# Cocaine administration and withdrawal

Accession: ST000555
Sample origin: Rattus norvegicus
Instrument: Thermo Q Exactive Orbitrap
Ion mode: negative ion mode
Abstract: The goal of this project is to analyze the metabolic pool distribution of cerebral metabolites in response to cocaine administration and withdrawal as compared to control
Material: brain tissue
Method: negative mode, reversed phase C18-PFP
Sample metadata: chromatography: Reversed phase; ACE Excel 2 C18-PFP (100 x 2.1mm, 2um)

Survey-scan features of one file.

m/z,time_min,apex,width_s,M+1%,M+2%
890.5,3.20,5.8e3,2,-,-
739.7,3.21,8.3e3,3,53,-
756.5,3.21,7.9e3,5,66,-
968.3,3.21,7.3e3,3,93,-
985.5,3.21,5.4e3,4,-,-
946.5,3.22,2.5e4,3,46,17
285.2,3.22,9.3e3,2,-,-
975.2,3.22,9.0e3,2,-,-
988.1,3.22,8.0e3,3,-,-
946.6,3.23,1.6e4,3,70,26
488.3,3.23,9.0e3,2,24,-
826.9,3.23,5.6e3,4,-,-
815.2,3.23,5.5e3,5,-,-
867.1,3.24,1.3e4,2,58,-
938.4,3.24,6.9e3,3,-,-
939.8,3.24,6.3e3,2,-,-
965.1,3.24,5.8e3,3,62,-
376.1,3.24,5.6e3,2,-,-
741.6,3.25,8.1e3,4,-,-
320.1,3.25,6.8e3,4,-,-
403.3,3.25,6.7e3,3,-,-
801.1,3.27,2.5e4,2,26,-
675.1,3.27,1.4e4,2,55,22
359.1,3.27,8.0e3,2,-,-
391.2,3.27,6.6e3,5,-,-
875.2,3.27,5.9e3,3,-,-
390.3,3.29,9.8e3,3,-,-
931.9,3.29,8.4e3,3,71,-
590.5,3.29,6.0e3,8,-,-
341.1,3.29,5.6e3,5,-,-
916.1,3.29,5.4e3,2,-,-
197.0,3.30,1.2e4,3,-,-
982.9,3.30,1.1e4,3,33,-
322.2,3.30,8.8e3,2,34,-
914.2,3.31,9.6e3,1,-,-
942.8,3.31,6.9e3,4,-,-
939.2,3.31,6.1e3,1,-,-
787.3,3.32,1.5e4,4,48,-
476.2,3.32,1.5e4,2,26,-
935.9,3.32,1.1e4,3,-,-
243.1,3.32,9.0e3,3,-,-
240.1,3.32,8.3e3,2,-,-
407.2,3.32,5.8e3,2,29,-
987.4,3.33,9.7e3,3,-,-
780.5,3.33,8.3e3,3,51,-
943.3,3.33,6.3e3,6,-,-
986.5,3.34,6.9e3,4,-,-
405.3,3.35,8.2e3,2,27,-
946.5,3.35,6.1e3,3,-,-
350.3,3.36,2.1e4,4,23,11
304.2,3.36,2.0e4,2,17,8
372.2,3.36,6.2e3,3,-,-
493.4,3.36,5.9e3,4,50,30
995.2,3.37,8.2e3,3,-,-
553.3,3.37,7.6e3,4,-,-
868.7,3.37,7.1e3,2,-,-
359.3,3.37,6.7e3,3,-,-
314.2,3.37,5.6e3,4,-,-
654.1,3.37,5.4e3,3,-,-
896.1,3.37,9.7e3,2,-,-
552.8,3.37,6.5e3,3,-,-
190.1,3.38,2.5e4,2,15,-
292.1,3.38,1.6e4,2,13,-
431.3,3.38,1.5e4,2,26,20
796.6,3.38,1.3e4,3,-,-
460.2,3.38,9.4e3,2,34,-
929.7,3.39,6.9e3,4,-,-
322.3,3.40,1.3e4,2,-,-
899.6,3.40,7.1e3,6,68,-
605.1,3.41,1.7e4,2,34,15
718.1,3.41,9.0e3,3,-,-
930.4,3.41,6.9e3,5,-,-
980.6,3.41,5.4e3,1,-,-
931.6,3.41,1.5e4,3,-,-
815.4,3.41,9.7e3,3,34,-
488.3,3.41,7.6e3,2,37,-
978.1,3.41,7.0e3,4,79,-
933.2,3.42,8.1e3,2,-,-
957.4,3.42,7.0e3,7,-,-
752.4,3.43,2.1e4,3,51,15
787.7,3.43,1.9e4,3,35,16
946.2,3.43,1.6e4,2,40,-
281.2,3.43,1.5e4,2,28,-
673.7,3.43,1.1e4,2,-,-
992.4,3.43,6.3e3,3,-,-
989.6,3.43,5.7e3,5,42,-
324.2,3.44,2.1e4,2,21,-
818.7,3.44,1.9e4,2,23,-
966.3,3.44,1.7e4,4,53,-
898.6,3.44,1.3e4,3,-,-
774.3,3.44,1.2e4,3,-,-
939.1,3.44,8.9e3,2,-,-
782.9,3.44,7.2e3,3,-,-
968.9,3.44,7.1e3,3,-,-
996.2,3.45,1.3e4,4,66,-
783.3,3.45,8.8e3,4,-,-
936.8,3.46,3.5e4,3,-,-
866.7,3.46,2.4e4,1,-,-
774.1,3.46,1.6e4,3,-,-
634.5,3.46,1.3e4,2,-,-
381.3,3.46,1.2e4,2,28,-
906.3,3.46,1.1e4,2,-,-
982.1,3.46,6.8e3,3,73,-
909.4,3.46,6.2e3,4,-,-
838.4,3.46,6.0e3,2,63,-
925.3,3.46,2.5e4,2,26,-
923.8,3.46,5.8e3,5,-,-
824.9,3.47,3.9e4,3,-,-
659.8,3.47,1.4e4,2,-,-
727.1,3.47,8.6e3,3,-,-
809.5,3.47,7.5e3,3,-,-
312.3,3.47,6.7e3,2,-,-
836.5,3.47,5.9e3,2,66,-
969.5,3.48,8.9e3,4,-,-
904.9,3.48,6.5e3,4,70,-
386.3,3.49,1.6e4,2,24,-
938.3,3.49,7.2e3,2,-,-
831.7,3.49,6.0e3,4,63,-
477.3,3.49,5.5e3,5,-,-
759.4,3.50,1.7e4,3,-,-
328.3,3.50,9.3e3,3,-,-
792.1,3.50,6.9e3,3,-,-
908.1,3.50,6.6e3,3,-,-
195.1,3.50,1.1e4,3,21,-
323.2,3.50,9.7e3,3,-,-
801.7,3.50,8.7e3,3,-,-
239.0,3.50,7.1e3,5,-,-
870.2,3.50,6.6e3,2,-,-
680.7,3.50,6.6e3,2,-,-
334.2,3.50,6.4e3,2,-,-
798.8,3.51,2.1e4,2,28,-
922.7,3.51,9.8e3,4,-,-
913.8,3.51,5.4e3,3,-,-
375.1,3.52,1.4e4,3,31,-
759.1,3.52,1.2e4,2,-,-
639.0,3.52,9.5e3,3,-,-
579.0,3.52,8.3e3,4,-,-
372.2,3.52,7.9e3,2,-,-
578.4,3.53,2.1e4,2,-,-
964.9,3.53,2.0e4,3,-,-
619.1,3.54,3.1e4,3,-,-
679.5,3.54,2.7e4,2,-,-
708.5,3.54,1.6e4,3,45,15
415.2,3.54,1.5e4,2,26,-
964.2,3.54,1.1e4,5,-,-
207.0,3.54,1.0e4,4,-,-
873.4,3.54,8.5e3,3,-,-
630.9,3.54,5.5e3,4,-,-
281.4,3.54,2.8e4,2,18,-
207.3,3.54,1.0e4,2,-,-
377.1,3.54,6.5e3,2,-,-
900.7,3.55,1.1e4,3,61,-
922.2,3.55,7.4e3,3,-,-
431.3,3.55,6.6e3,2,37,-
360.1,3.55,5.6e3,2,-,-
370.4,3.55,5.4e3,2,-,-
872.5,3.56,9.5e3,3,-,-
344.2,3.57,6.6e3,2,-,-
997.6,3.58,1.7e4,3,-,-
375.1,3.58,1.2e4,2,-,-
598.3,3.58,3.5e4,2,12,5
892.1,3.58,1.2e4,2,50,-
903.2,3.59,8.5e3,2,-,-
755.6,3.59,6.9e3,3,-,-
527.1,3.60,2.5e4,2,37,6
487.4,3.60,2.0e4,2,29,-
512.4,3.60,1.0e4,3,-,-
473.5,3.60,8.4e3,2,-,-
489.4,3.60,6.4e3,2,50,-
857.8,3.62,1.9e4,2,22,-
457.2,3.62,1.4e4,2,32,-
345.2,3.62,8.4e3,2,-,-
865.1,3.63,1.6e4,2,50,-
886.0,3.63,1.0e4,3,-,-
885.4,3.63,6.1e3,3,-,-
996.6,3.63,5.5e3,3,-,-
816.4,3.64,1.5e4,3,-,-
983.8,3.64,6.9e3,4,-,-
794.8,3.64,6.7e3,4,-,-
899.7,3.64,6.5e3,3,-,-
805.9,3.65,7.1e3,4,-,-
243.2,3.65,7.0e3,5,-,-
777.2,3.65,5.5e3,3,76,-
806.3,3.66,1.3e4,2,-,-
271.0,3.66,1.2e4,2,-,-
410.3,3.67,2.7e4,2,34,10
828.6,3.67,1.4e4,3,-,-
916.5,3.67,1.3e4,4,-,-
336.2,3.67,1.1e4,2,22,-
221.1,3.67,5.9e3,5,-,-
992.6,3.67,5.4e3,6,-,-
856.8,3.67,3.1e4,3,-,-
903.4,3.67,2.1e4,3,57,-
857.5,3.67,2.0e4,3,-,-
984.6,3.67,1.9e4,3,56,-
898.9,3.67,1.4e4,3,-,-
828.2,3.67,1.4e4,3,-,-
279.3,3.67,1.0e4,3,-,-
796.4,3.67,8.4e3,3,23,-
281.3,3.67,7.6e3,4,-,-
943.0,3.67,6.8e3,4,-,-
669.4,3.67,5.9e3,3,48,-
826.1,3.67,5.8e3,2,-,-
679.9,3.67,5.6e3,3,46,-
408.3,3.68,8.7e3,3,36,-
428.3,3.68,7.9e3,6,-,-
405.3,3.68,7.9e3,4,-,-
802.6,3.68,5.8e3,5,-,-
955.1,3.68,5.4e3,3,-,-
143.1,3.69,2.2e4,5,-,-
197.1,3.69,1.1e4,3,-,-
830.9,3.70,1.7e4,4,-,-
944.7,3.70,1.2e4,3,45,14
325.3,3.70,7.5e3,3,-,-
926.1,3.71,6.3e3,2,-,-
726.8,3.72,1.5e4,2,-,-
705.2,3.72,1.2e4,3,-,-
969.1,3.72,1.1e4,3,-,-
694.4,3.72,7.5e3,2,-,-
853.1,3.73,2.9e4,2,22,6
682.3,3.73,1.3e4,2,10,-
993.9,3.73,8.4e3,3,33,-
358.2,3.73,8.1e3,2,-,-
430.4,3.73,6.4e3,6,-,-
778.2,3.73,5.9e3,4,-,-
745.5,3.73,5.7e3,5,-,-
777.6,3.73,1.8e4,2,-,-
621.8,3.73,1.2e4,2,-,-
720.5,3.73,7.4e3,1,-,-
997.7,3.74,2.5e4,4,-,-
879.2,3.74,9.2e3,3,53,-
998.5,3.75,2.9e4,2,-,-
905.4,3.75,1.4e4,3,40,-
589.3,3.75,5.5e3,2,-,-
241.1,3.76,1.8e4,2,18,-
755.3,3.77,1.5e4,2,-,-
802.2,3.77,3.3e4,2,-,-
751.4,3.77,1.7e4,4,41,-
601.1,3.77,7.6e3,2,19,-
957.4,3.77,5.5e3,3,-,-
802.9,3.78,3.1e4,3,-,-
641.8,3.78,1.9e4,2,-,-
198.2,3.79,9.2e3,2,-,-
984.8,3.79,9.0e3,3,-,-
397.2,3.79,5.9e3,3,40,-
328.3,3.79,5.4e3,4,-,-
969.2,3.80,1.5e4,2,31,-
985.4,3.80,9.7e3,3,-,-
995.6,3.81,7.9e3,3,38,-
994.6,3.81,6.9e3,3,-,-
720.1,3.81,5.4e3,2,-,-
820.1,3.82,1.6e4,2,21,-
770.7,3.82,7.7e3,2,-,-
281.2,3.83,1.3e4,4,22,-
657.4,3.83,1.1e4,2,-,-
887.9,3.84,3.6e4,3,27,7
532.5,3.84,1.2e4,2,-,-
698.2,3.85,1.4e4,2,-,-
601.4,3.85,1.2e4,2,30,17
494.2,3.85,7.1e3,3,-,-
987.8,3.86,3.3e4,3,43,-
364.2,3.86,2.0e4,2,33,-
363.2,3.86,1.1e4,2,-,-
944.6,3.86,5.4e3,5,62,-
708.2,3.87,2.0e4,2,15,-
927.3,3.87,1.2e4,2,36,-
249.1,3.87,7.0e3,3,-,-
346.1,3.87,2.0e4,2,24,-
609.9,3.87,2.0e4,2,-,-
998.8,3.87,1.8e4,4,49,-
860.3,3.87,1.6e4,2,13,-
599.2,3.87,1.5e4,3,-,-
570.3,3.87,8.1e3,2,41,-
477.4,3.88,3.5e4,2,28,11
762.5,3.88,3.3e4,2,20,-
749.1,3.88,3.2e4,3,-,-
744.8,3.88,2.1e4,2,-,-
761.6,3.88,7.8e3,4,-,-
993.1,3.88,5.6e3,3,-,-
813.3,3.89,2.9e4,2,13,-
650.6,3.89,2.8e4,3,16,-
595.7,3.89,7.8e3,3,-,-
430.4,3.90,7.0e3,3,-,-
411.3,3.90,6.6e3,2,-,-
697.8,3.90,6.4e3,2,-,-
513.2,3.90,6.1e3,2,-,-
636.3,3.91,1.8e4,2,-,-
250.7,3.91,1.7e4,3,-,-
885.1,3.91,2.9e4,3,-,-
150.0,3.91,5.7e3,3,-,-
597.7,3.92,2.2e4,3,-,-
373.3,3.92,1.6e4,3,24,-
809.8,3.92,9.9e3,5,-,-
228.2,3.92,8.4e3,3,-,-
269.2,3.92,8.2e3,2,-,-
851.7,3.92,6.2e3,3,-,-
309.1,3.92,5.5e3,3,32,-
692.5,3.93,9.8e3,2,48,13
518.1,3.93,6.4e3,3,31,-
864.4,3.94,3.5e4,4,-,-
852.7,3.94,2.0e4,3,-,-
586.2,3.94,1.2e4,2,15,-
639.5,3.94,8.8e3,3,-,-
907.2,3.95,2.8e4,3,47,-
991.7,3.95,6.9e3,3,-,-
920.5,3.96,1.6e4,3,22,-
637.0,3.96,1.1e4,3,-,-
411.3,3.96,9.8e3,2,40,-
543.9,3.96,9.3e3,4,-,-
849.2,3.96,8.5e3,4,-,-
690.3,3.96,7.7e3,4,66,-
629.8,3.97,3.0e4,3,-,-
787.3,3.97,2.6e4,3,-,-
265.1,3.97,1.9e4,2,15,-
980.7,3.97,1.1e4,4,56,-
849.5,3.97,9.0e3,3,-,-
920.8,3.97,6.9e3,4,-,-
670.3,3.97,3.5e4,3,-,-
731.5,3.97,3.0e4,4,10,-
834.6,3.97,1.9e4,3,-,-
584.7,3.97,1.4e4,2,-,-
274.2,3.98,2.2e4,2,19,-
242.2,3.98,1.9e4,3,24,-
838.7,3.98,1.1e4,3,-,-
974.6,3.98,1.1e4,4,-,-
298.1,4.00,9.7e3,2,31,-
862.7,4.01,1.8e4,3,-,-
444.3,4.01,1.6e4,2,27,-
647.0,4.02,9.8e3,2,-,-
279.2,4.02,6.5e3,2,-,-
697.8,4.02,2.0e4,2,-,-
392.3,4.02,1.8e4,2,33,-
883.6,4.02,1.1e4,3,62,-
282.1,4.02,7.3e3,2,-,-
458.3,4.02,7.0e3,4,-,-
766.5,4.03,3.7e4,2,10,-
930.6,4.03,3.4e4,2,33,-
574.4,4.03,1.5e4,2,15,-
791.5,4.03,1.0e4,3,-,-
806.6,4.03,9.3e3,2,-,-
228.2,4.03,6.6e3,3,-,-
332.2,4.04,1.9e4,4,31,25
977.5,4.04,7.2e3,2,-,-
442.3,4.05,1.7e4,2,25,-
781.6,4.05,8.7e3,2,-,-
794.5,4.06,2.7e4,3,22,-
781.0,4.06,1.2e4,4,-,-
757.6,4.06,9.5e3,3,-,-
415.4,4.06,7.1e3,7,41,-
317.1,4.06,5.8e3,2,-,-
845.3,4.07,2.5e4,2,-,-
355.1,4.07,1.3e4,2,-,-
253.1,4.07,1.1e4,2,18,-
776.7,4.07,1.1e4,2,-,-
676.3,4.07,8.8e3,3,-,-
204.2,4.07,7.3e3,3,-,-
279.2,4.07,6.5e3,2,-,-
356.2,4.07,5.9e3,2,-,-
827.4,4.08,1.9e4,3,-,-
155.2,4.08,1.6e4,2,-,-
733.8,4.08,1.0e4,2,-,-
983.4,4.08,5.5e3,4,-,-
410.2,4.09,1.3e4,2,30,-
984.0,4.09,8.9e3,1,-,-
984.6,4.09,7.3e3,3,-,-
785.0,4.09,5.6e3,2,47,-
271.3,4.09,1.2e4,2,-,-
614.8,4.10,1.5e4,2,-,-
637.3,4.10,7.4e3,4,-,-
531.3,4.11,2.5e4,3,47,24
281.3,4.11,1.1e4,2,-,-
401.3,4.11,1.1e4,2,37,-
321.2,4.11,9.8e3,2,-,-
593.0,4.11,8.9e3,3,-,-
399.3,4.11,8.4e3,2,-,-
279.3,4.11,8.0e3,2,-,-
200.1,4.11,5.9e3,2,-,-
762.1,4.11,5.5e3,2,-,-
274.1,4.12,3.2e4,2,18,-
143.1,4.12,1.5e4,7,-,-
767.5,4.12,7.6e3,2,-,-
839.7,4.13,9.0e3,2,-,-
771.2,4.13,5.4e3,4,-,-
594.3,4.13,3.6e4,2,36,22
906.7,4.13,3.4e4,3,-,-
819.3,4.13,2.2e4,2,-,-
296.6,4.13,1.8e4,2,-,-
141.2,4.13,1.4e4,3,-,-
442.3,4.13,1.2e4,2,-,-
616.4,4.13,1.2e4,2,26,-
700.5,4.13,1.0e4,3,44,-
297.2,4.13,8.7e3,3,-,-
930.2,4.13,7.5e3,4,88,-
305.2,4.13,6.5e3,2,34,-
544.4,4.13,6.0e3,2,57,-
870.1,4.14,2.2e4,3,-,-
906.0,4.14,1.6e4,1,-,-
679.8,4.14,1.6e4,3,-,-
870.8,4.14,1.0e4,2,-,-
294.1,4.14,8.3e3,2,-,-
